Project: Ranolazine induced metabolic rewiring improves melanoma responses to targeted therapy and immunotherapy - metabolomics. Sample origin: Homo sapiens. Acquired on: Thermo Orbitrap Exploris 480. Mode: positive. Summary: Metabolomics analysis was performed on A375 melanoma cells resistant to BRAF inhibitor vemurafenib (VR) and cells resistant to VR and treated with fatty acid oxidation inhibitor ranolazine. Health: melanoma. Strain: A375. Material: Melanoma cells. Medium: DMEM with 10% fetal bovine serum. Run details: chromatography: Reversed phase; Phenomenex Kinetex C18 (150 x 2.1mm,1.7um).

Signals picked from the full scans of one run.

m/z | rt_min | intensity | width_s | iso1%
171.101 | 0.35 | 6.3e4 | 4 | -
403.219 | 0.35 | 6.1e4 | 5 | -
85.065 | 0.35 | 6.0e4 | 34 | -
167.977 | 0.35 | 4.6e4 | 16 | -
90.507 | 0.35 | 6.0e5 | 6 | -
102.536 | 0.35 | 5.5e4 | 18 | -
92.014 | 0.35 | 4.7e4 | 4 | -
95.044 | 0.35 | 4.6e4 | 4 | -
227.410 | 0.35 | 1.1e5 | 4 | -
85.029 | 0.36 | 4.8e4 | 31 | -
108.518 | 0.37 | 5.2e4 | 16 | -
194.115 | 0.37 | 2.8e5 | 1 | -
111.039 | 0.38 | 5.4e4 | 33 | -
171.102 | 0.39 | 5.5e4 | 2 | -
151.096 | 0.39 | 5.5e4 | 31 | -
79.018 | 0.39 | 5.4e5 | 32 | -
187.133 | 0.39 | 6.5e4 | 22 | -
179.103 | 0.39 | 5.9e4 | 33 | -
90.028 | 0.39 | 5.3e4 | 25 | -
153.127 | 0.39 | 4.8e4 | 31 | -
223.169 | 0.39 | 4.6e4 | 12 | -
219.174 | 0.40 | 4.7e4 | 14 | -
310.113 | 0.40 | 4.6e4 | 26 | -
139.003 | 0.41 | 5.9e4 | 35 | -
88.023 | 0.41 | 5.8e4 | 6 | -
403.250 | 0.41 | 5.8e4 | 4 | -
90.507 | 0.43 | 5.3e5 | 6 | -
110.522 | 0.43 | 2.0e5 | 8 | -
295.227 | 0.43 | 4.8e4 | 15 | -
98.060 | 0.43 | 5.9e4 | 35 | -
185.117 | 0.43 | 4.8e4 | 10 | -
179.064 | 0.43 | 4.5e4 | 28 | -
156.138 | 0.44 | 5.7e4 | 31 | -
200.201 | 0.44 | 5.0e4 | 34 | -
403.250 | 0.44 | 5.3e4 | 11 | -
171.102 | 0.44 | 7.1e4 | 3 | -
190.993 | 0.44 | 4.9e4 | 31 | -
159.965 | 0.45 | 6.2e4 | 22 | -
211.169 | 0.45 | 5.4e4 | 32 | -
88.023 | 0.45 | 5.1e4 | 8 | -
